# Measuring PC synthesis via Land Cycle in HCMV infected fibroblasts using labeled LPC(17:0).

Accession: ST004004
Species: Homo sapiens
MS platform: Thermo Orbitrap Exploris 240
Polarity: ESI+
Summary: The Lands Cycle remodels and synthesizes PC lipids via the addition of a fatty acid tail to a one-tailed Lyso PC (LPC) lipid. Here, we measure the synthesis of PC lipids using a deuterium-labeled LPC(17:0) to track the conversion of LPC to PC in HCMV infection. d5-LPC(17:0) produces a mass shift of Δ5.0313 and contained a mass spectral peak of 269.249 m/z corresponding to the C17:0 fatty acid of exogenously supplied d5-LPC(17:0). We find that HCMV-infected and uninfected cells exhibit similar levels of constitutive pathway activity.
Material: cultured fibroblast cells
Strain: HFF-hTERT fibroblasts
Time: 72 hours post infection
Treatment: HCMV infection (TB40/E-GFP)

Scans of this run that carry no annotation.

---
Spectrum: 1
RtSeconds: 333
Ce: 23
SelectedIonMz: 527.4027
moz: [133.0862, 168.8043, 221.1389, 239.0418, 250.0257, 368.3005, 398.0791, 495.4383]
height: [859, 592, 999, 538, 554, 586, 580, 583]

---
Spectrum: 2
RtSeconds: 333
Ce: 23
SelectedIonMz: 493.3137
moz: [82.8832, 87.8983, 108.9568, 135.0800, 141.1540, 325.1809, 358.8004, 419.2399, 425.1511, 478.3856, 493.3129]
height: [16, 16, 17, 17, 16, 18, 17, 35, 17, 19, 999]

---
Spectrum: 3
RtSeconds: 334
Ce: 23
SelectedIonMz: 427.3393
moz: [57.0854, 72.9104, 90.9800, 91.0378, 169.9334, 365.2834, 371.2207, 409.2912, 427.3393]
height: [7, 7, 7, 7, 8, 30, 11, 17, 999]

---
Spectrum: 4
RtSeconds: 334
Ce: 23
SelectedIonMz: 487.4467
moz: [131.0162, 169.0444, 212.0833, 412.9212, 469.1819]
height: [742, 674, 805, 770, 999]

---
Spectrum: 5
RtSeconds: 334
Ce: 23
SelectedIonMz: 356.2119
moz: [73.0469, 91.0573, 119.8462, 178.1600, 285.0102, 286.0093]
height: [498, 420, 302, 294, 469, 999]

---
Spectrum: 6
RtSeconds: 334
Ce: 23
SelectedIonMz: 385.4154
moz: [77.0812, 95.0855, 101.0406, 163.0606, 181.0713, 220.7720, 230.8705, 281.0511, 299.0620, 299.3237]
height: [249, 257, 655, 868, 999, 224, 228, 336, 833, 261]

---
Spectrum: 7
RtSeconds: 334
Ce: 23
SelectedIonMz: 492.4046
moz: [52.9894, 57.0429, 124.8951, 492.4016]
height: [259, 228, 272, 999]

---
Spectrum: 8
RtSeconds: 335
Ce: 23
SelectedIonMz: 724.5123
moz: [99.9413, 102.0403, 134.0474, 184.0734, 194.0144, 207.0350, 232.9476, 292.2424, 359.7546, 635.2084, 692.4875]
height: [225, 224, 230, 999, 220, 244, 231, 251, 234, 272, 520]

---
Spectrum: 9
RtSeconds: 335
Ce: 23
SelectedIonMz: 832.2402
moz: [149.0453, 184.0735, 221.0843, 239.0945, 269.7547, 281.0509, 299.0621, 355.0704, 359.0294, 415.0378, 429.0874, 457.3885, 471.2407, 503.1025, 587.6210]
height: [91, 248, 73, 144, 57, 102, 247, 999, 62, 118, 148, 61, 70, 78, 60]

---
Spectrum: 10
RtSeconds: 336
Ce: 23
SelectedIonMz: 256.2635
moz: [256.2632]
height: [999]

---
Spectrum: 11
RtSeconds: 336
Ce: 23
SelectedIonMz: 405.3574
moz: [83.9978, 106.0678, 131.1193, 196.9546, 274.9823, 279.8988]
height: [616, 624, 578, 513, 999, 598]

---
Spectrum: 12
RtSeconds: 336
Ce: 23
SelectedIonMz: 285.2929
moz: [284.2945, 285.2979]
height: [13, 999]

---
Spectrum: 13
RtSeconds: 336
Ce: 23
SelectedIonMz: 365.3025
moz: [365.3025]
height: [999]

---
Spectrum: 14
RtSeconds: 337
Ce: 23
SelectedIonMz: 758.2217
moz: [149.0450, 167.0556, 184.0732, 221.0844, 225.0433, 239.0955, 281.0506, 295.1031, 299.0615, 341.0180, 355.0698, 359.0277, 415.0368, 429.0882, 503.1073, 685.4055, 699.4199, 723.5930]
height: [102, 82, 292, 161, 64, 177, 390, 83, 999, 132, 482, 333, 334, 584, 612, 97, 62, 173]

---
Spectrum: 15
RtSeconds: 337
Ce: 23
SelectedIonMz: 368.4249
moz: [127.1117, 368.4249]
height: [7, 999]

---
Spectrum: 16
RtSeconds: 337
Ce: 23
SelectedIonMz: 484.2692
moz: [133.0860, 308.1034, 340.6978, 362.0431, 467.3609, 484.2749]
height: [100, 98, 83, 81, 101, 999]

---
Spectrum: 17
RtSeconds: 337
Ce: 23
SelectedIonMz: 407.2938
moz: [407.2940]
height: [999]

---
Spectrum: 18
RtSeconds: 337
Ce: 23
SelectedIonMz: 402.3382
moz: [57.9551, 103.1022, 113.9019, 267.2684, 384.3323, 402.3431]
height: [171, 185, 177, 252, 348, 999]

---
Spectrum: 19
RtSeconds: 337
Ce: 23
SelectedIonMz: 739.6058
moz: [93.0032, 137.1449, 184.0731, 266.8073, 266.8262, 381.2979, 399.2939, 665.5575, 679.5885, 739.5959]
height: [378, 412, 774, 428, 437, 914, 500, 999, 551, 751]

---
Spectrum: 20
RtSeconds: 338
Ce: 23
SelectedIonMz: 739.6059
moz: [157.0665, 267.2683, 341.3049, 440.3412, 441.3380, 607.5654, 608.5677, 707.5989]
height: [29, 23, 160, 57, 999, 172, 26, 595]

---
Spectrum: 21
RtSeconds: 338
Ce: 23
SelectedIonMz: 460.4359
moz: [51.0002, 120.0392, 151.0680, 155.8398, 204.7577, 333.3871, 358.0305, 446.5460]
height: [800, 859, 952, 926, 927, 999, 944, 823]

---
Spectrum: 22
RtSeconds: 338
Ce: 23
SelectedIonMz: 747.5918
moz: [747.5908]
height: [999]

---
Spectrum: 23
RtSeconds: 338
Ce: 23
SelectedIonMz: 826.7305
moz: [102.1276]
height: [999]

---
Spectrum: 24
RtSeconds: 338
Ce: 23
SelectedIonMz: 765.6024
moz: [94.0917, 124.1521, 163.0477, 184.0729, 326.6578, 381.2979, 407.2945, 418.4404, 576.8122, 747.5919, 747.6708]
height: [60, 62, 55, 296, 57, 199, 219, 65, 68, 999, 81]

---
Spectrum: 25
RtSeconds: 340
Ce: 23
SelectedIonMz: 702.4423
moz: [79.0868, 174.8116, 184.0732, 188.8343, 208.8694, 237.2515, 314.9243, 361.2177, 371.1021, 572.9267]
height: [157, 145, 999, 151, 152, 159, 177, 161, 218, 175]

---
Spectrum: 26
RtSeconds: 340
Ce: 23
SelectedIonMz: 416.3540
moz: [79.9703, 208.1175, 293.8270]
height: [864, 999, 885]

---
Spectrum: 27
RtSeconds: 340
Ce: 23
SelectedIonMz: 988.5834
moz: [405.0093, 433.0036, 451.0138, 461.0719, 469.0242, 473.1432, 479.0819, 507.0763, 525.0869, 535.1451, 547.2156, 563.1386, 581.1489, 591.2063, 603.2802, 637.2111, 647.2665, 665.2813]
height: [70, 76, 999, 63, 132, 46, 73, 353, 138, 95, 66, 125, 182, 90, 48, 121, 60, 42]

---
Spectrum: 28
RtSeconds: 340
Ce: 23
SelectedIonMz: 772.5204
moz: [88.1120, 102.1278, 184.0732, 313.0186, 369.0818, 425.1447, 713.4347]
height: [999, 25, 30, 34, 50, 47, 30]

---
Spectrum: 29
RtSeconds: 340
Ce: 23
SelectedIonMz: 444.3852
moz: [75.8767, 94.9342, 110.0594, 207.2107, 254.1004, 267.2683, 288.3137, 300.0610, 313.0172, 323.2263, 324.2291, 341.0202, 341.2366, 342.2399, 359.0287, 385.3134, 398.2653]
height: [117, 105, 112, 106, 98, 999, 122, 119, 117, 210, 753, 169, 216, 845, 349, 179, 597]

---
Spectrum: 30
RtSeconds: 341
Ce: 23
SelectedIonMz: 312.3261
moz: [312.3259]
height: [999]

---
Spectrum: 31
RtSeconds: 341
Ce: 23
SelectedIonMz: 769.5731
moz: [184.0732, 267.2680, 752.6096, 769.5739]
height: [8, 7, 48, 999]

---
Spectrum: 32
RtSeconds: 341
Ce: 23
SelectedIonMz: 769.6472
moz: [184.0733, 267.2685, 752.6102]
height: [301, 205, 999]

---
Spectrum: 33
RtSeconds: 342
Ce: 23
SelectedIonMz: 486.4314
moz: [53.0386, 73.0290, 95.0399, 95.9417, 117.8527, 202.0889, 239.8860, 429.2691, 486.4246]
height: [533, 566, 558, 493, 621, 999, 637, 611, 797]

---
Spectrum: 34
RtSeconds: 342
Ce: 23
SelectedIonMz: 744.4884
moz: [93.8566, 184.0732, 313.0191, 313.9302, 341.3032, 369.0809, 425.1441, 441.3380, 442.3415, 443.3446, 481.2062, 499.2199, 555.2797, 609.5724, 632.6757, 708.6029, 709.6042, 715.1357]
height: [88, 786, 722, 96, 98, 807, 582, 464, 999, 367, 336, 212, 133, 117, 99, 383, 652, 90]

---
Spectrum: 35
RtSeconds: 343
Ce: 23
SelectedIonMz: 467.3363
moz: [59.0322, 83.8755, 111.0793, 137.9498, 231.9093, 267.2680, 407.2936]
height: [155, 157, 159, 168, 160, 183, 999]

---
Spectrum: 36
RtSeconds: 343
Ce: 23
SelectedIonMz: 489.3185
moz: [88.9780, 116.0007, 142.1258, 344.7128, 415.2444, 419.9919, 429.2766, 433.2499, 445.3281, 489.3183]
height: [15, 16, 14, 12, 20, 13, 15, 26, 23, 999]

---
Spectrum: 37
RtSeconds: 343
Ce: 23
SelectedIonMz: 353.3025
moz: [353.3025]
height: [999]

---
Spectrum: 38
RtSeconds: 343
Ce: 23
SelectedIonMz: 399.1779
moz: [57.0698, 71.0854, 81.0699, 84.9168, 95.0854, 97.1012, 109.1012, 115.0559, 116.1069, 123.1170, 134.1175, 134.9312, 267.2686, 380.3519, 381.3560, 399.1777]
height: [12, 9, 17, 10, 15, 11, 16, 25, 28, 11, 26, 8, 21, 24, 15, 999]

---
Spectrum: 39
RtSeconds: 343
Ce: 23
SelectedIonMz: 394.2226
moz: [50.9464, 73.9033, 98.0638, 245.0108, 310.2094]
height: [893, 806, 734, 824, 999]

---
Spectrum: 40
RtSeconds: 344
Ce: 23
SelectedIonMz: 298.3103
moz: [179.0655, 298.3106]
height: [7, 999]

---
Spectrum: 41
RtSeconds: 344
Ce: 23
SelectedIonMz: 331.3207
moz: [202.0669, 224.9725, 240.7654, 308.7270, 318.9283]
height: [999, 721, 804, 720, 849]

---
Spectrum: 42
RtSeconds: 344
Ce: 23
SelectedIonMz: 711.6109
moz: [102.1280, 184.0733, 185.0775, 711.6078]
height: [39, 999, 22, 25]

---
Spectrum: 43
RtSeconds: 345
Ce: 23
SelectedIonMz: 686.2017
moz: [179.0540, 221.0842, 225.0429, 239.0951, 313.0180, 355.0694, 356.0712, 357.0682, 359.0285, 360.0292, 361.0258, 369.0822, 413.3234, 429.0895, 430.0894, 431.0866, 431.3353, 686.2031]
height: [92, 100, 81, 148, 444, 380, 160, 372, 266, 226, 274, 160, 171, 639, 450, 999, 96, 219]

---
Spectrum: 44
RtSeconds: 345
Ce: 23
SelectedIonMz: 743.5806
moz: [184.0733, 195.0040, 202.0888, 217.9462, 743.5881]
height: [999, 165, 190, 141, 280]

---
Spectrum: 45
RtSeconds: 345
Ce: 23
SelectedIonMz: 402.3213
moz: [106.0642, 356.2125, 385.3398, 392.1168]
height: [999, 978, 978, 998]

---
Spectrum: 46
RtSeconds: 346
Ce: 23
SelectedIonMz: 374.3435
moz: [62.0291, 135.0640, 145.8923, 292.1737, 296.1605, 367.4250]
height: [784, 746, 768, 999, 796, 855]

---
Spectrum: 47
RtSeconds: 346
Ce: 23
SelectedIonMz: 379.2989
moz: [61.0453, 72.0789, 96.0100, 202.0776, 203.0816, 379.2993]
height: [19, 18, 21, 125, 29, 999]

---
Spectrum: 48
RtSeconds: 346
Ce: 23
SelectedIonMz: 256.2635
moz: [202.0780, 256.2633]
height: [6, 999]

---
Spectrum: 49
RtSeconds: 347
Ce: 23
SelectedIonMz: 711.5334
moz: [184.0732, 202.0776, 711.5329]
height: [999, 44, 316]

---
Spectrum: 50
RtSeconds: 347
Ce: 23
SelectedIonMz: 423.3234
moz: [63.0532, 66.9930, 121.1198, 202.0776, 254.9288, 386.3247, 423.3259]
height: [11, 10, 14, 77, 11, 16, 999]

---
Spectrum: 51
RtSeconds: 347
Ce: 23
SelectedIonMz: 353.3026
moz: [69.9439, 73.0469, 84.8912, 91.0575, 114.9678, 254.7487, 285.0104]
height: [101, 496, 119, 331, 101, 99, 999]

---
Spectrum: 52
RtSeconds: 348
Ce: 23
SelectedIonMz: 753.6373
moz: [96.0602, 107.9666, 177.1164, 184.0731, 275.8499, 327.3727, 338.3983, 648.4584, 678.7862]
height: [189, 186, 192, 999, 226, 205, 214, 208, 214]

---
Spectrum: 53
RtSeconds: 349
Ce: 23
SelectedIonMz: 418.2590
moz: [53.0512, 61.8896, 91.0537, 155.8812, 164.1596, 182.9570, 202.0775, 226.7769, 307.8883]
height: [214, 187, 216, 191, 193, 187, 999, 223, 205]

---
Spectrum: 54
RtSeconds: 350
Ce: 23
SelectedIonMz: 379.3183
moz: [89.0598, 157.8333, 202.0777, 288.2959, 292.1553, 333.0196, 345.3817, 360.9313, 379.3191]
height: [10, 10, 45, 13, 11, 13, 11, 11, 999]

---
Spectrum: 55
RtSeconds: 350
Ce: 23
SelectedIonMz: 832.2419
moz: [184.0733, 202.0781, 221.0847, 239.0954, 255.7511, 281.0512, 295.1037, 299.0623, 355.0700, 359.0295, 415.0349, 429.0892, 458.8231, 501.8376, 503.1074, 577.1241, 618.3490, 629.2139]
height: [272, 241, 101, 135, 61, 111, 58, 212, 999, 126, 99, 172, 65, 59, 80, 92, 60, 73]

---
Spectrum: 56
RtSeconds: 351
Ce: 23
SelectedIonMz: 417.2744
moz: [55.9252, 119.9227, 202.0780, 202.9751, 221.1159, 258.7242, 373.1782, 383.8654]
height: [240, 235, 999, 218, 221, 261, 215, 300]

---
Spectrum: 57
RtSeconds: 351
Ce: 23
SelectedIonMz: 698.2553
moz: [98.0300, 100.0843, 102.1276, 136.9789, 184.0734, 202.0781, 221.0833, 239.0952, 295.1026, 338.0629, 369.1207, 512.1925, 670.9332]
height: [284, 307, 472, 333, 696, 999, 317, 647, 599, 286, 311, 298, 289]

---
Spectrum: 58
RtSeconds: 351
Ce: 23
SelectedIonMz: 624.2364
moz: [132.9942, 202.0779, 343.3873, 526.3548]
height: [230, 999, 260, 258]

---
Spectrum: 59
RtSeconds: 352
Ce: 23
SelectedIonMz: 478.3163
moz: [83.9854, 117.0490, 125.1435, 202.0777, 249.9847, 385.6514]
height: [186, 204, 198, 999, 188, 208]

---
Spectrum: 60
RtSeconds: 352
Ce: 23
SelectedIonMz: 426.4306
moz: [202.0773, 374.9036]
height: [999, 209]

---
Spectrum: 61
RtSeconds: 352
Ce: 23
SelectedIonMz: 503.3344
moz: [118.9832, 167.0547, 202.0778, 249.7329, 281.0504, 299.0613, 415.0365, 418.6594, 429.2597, 489.4144, 503.3338]
height: [8, 11, 40, 9, 14, 41, 21, 9, 38, 15, 999]

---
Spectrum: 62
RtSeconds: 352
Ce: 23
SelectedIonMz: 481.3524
moz: [80.8791, 89.0597, 102.1237, 133.0866, 156.8012, 159.0043, 202.0776, 256.1257, 264.2398, 278.8661]
height: [296, 281, 255, 295, 250, 313, 999, 329, 271, 315]

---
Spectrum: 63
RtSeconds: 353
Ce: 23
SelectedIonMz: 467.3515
moz: [103.8676, 202.0778, 237.2060, 242.9192, 287.1258, 334.2164, 376.2665, 467.3515]
height: [7, 32, 8, 8, 8, 9, 8, 999]

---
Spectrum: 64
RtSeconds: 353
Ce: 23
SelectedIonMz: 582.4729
moz: [102.1277, 107.9995, 202.0778, 203.0809, 220.8620, 477.6848]
height: [510, 210, 999, 251, 223, 201]

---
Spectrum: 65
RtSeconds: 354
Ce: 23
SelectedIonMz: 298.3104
moz: [202.0778, 225.1277, 298.3105]
height: [20, 5, 999]

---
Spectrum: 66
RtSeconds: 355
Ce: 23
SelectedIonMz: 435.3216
moz: [55.0163, 79.0061, 148.9501, 172.0117, 202.0779, 282.7343, 324.1672, 347.7136, 358.7397, 435.3274]
height: [248, 217, 276, 313, 999, 279, 253, 254, 256, 373]

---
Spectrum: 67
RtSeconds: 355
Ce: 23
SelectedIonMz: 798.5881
moz: [115.0756, 139.9605, 184.0733, 202.0780, 207.9982, 256.8930, 273.1606, 372.3913, 388.2498, 463.0086, 569.5857]
height: [138, 101, 999, 448, 370, 107, 100, 103, 102, 105, 121]

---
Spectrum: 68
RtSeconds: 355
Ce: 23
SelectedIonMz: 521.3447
moz: [60.0325, 73.0582, 162.9345, 202.0775, 203.0852, 252.0426, 447.2708, 521.3445]
height: [14, 13, 15, 56, 14, 14, 56, 999]

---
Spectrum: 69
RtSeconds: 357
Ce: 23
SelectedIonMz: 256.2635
moz: [256.2634]
height: [999]

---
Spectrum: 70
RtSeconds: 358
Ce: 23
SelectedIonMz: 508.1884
moz: [71.0363, 128.0003, 150.8634, 192.8601, 202.0775, 237.0795, 243.8344, 280.2631, 283.7351, 364.1819, 410.2232, 445.4992]
height: [179, 211, 286, 229, 999, 561, 200, 250, 169, 192, 209, 176]

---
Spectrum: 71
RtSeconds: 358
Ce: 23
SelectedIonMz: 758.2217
moz: [149.0452, 167.0559, 184.0733, 202.0778, 221.0848, 225.0438, 239.0947, 281.0511, 299.0619, 341.0182, 347.9277, 355.0699, 359.0284, 415.0362, 429.0886, 503.1076, 741.4999, 758.2220]
height: [127, 75, 738, 150, 167, 132, 183, 346, 999, 179, 42, 456, 379, 530, 627, 569, 49, 74]

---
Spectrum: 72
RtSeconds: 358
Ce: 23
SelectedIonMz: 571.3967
moz: [114.0448, 202.0778, 414.0858, 467.6589, 571.3967]
height: [5, 26, 5, 5, 999]

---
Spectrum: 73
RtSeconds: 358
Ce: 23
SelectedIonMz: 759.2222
moz: [184.0733, 202.0778, 225.0434, 239.0954, 281.0513, 282.0529, 299.0613, 300.0621, 355.0710, 356.0716, 359.0297, 360.0294, 415.0369, 416.0384, 429.0893, 430.0898, 503.1079, 504.1078]
height: [999, 220, 77, 91, 203, 139, 530, 347, 188, 185, 159, 116, 175, 176, 285, 312, 215, 345]

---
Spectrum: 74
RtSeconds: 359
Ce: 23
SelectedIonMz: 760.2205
moz: [184.0734, 202.0779, 221.0842, 299.0624, 300.0630, 301.0602, 355.0711, 356.0696, 357.0682, 359.0280, 360.0310, 361.0266, 417.0369, 429.0890, 430.0898, 431.0878, 503.1067, 505.1047]
height: [999, 120, 46, 166, 100, 90, 64, 50, 67, 54, 49, 62, 68, 76, 67, 107, 69, 109]
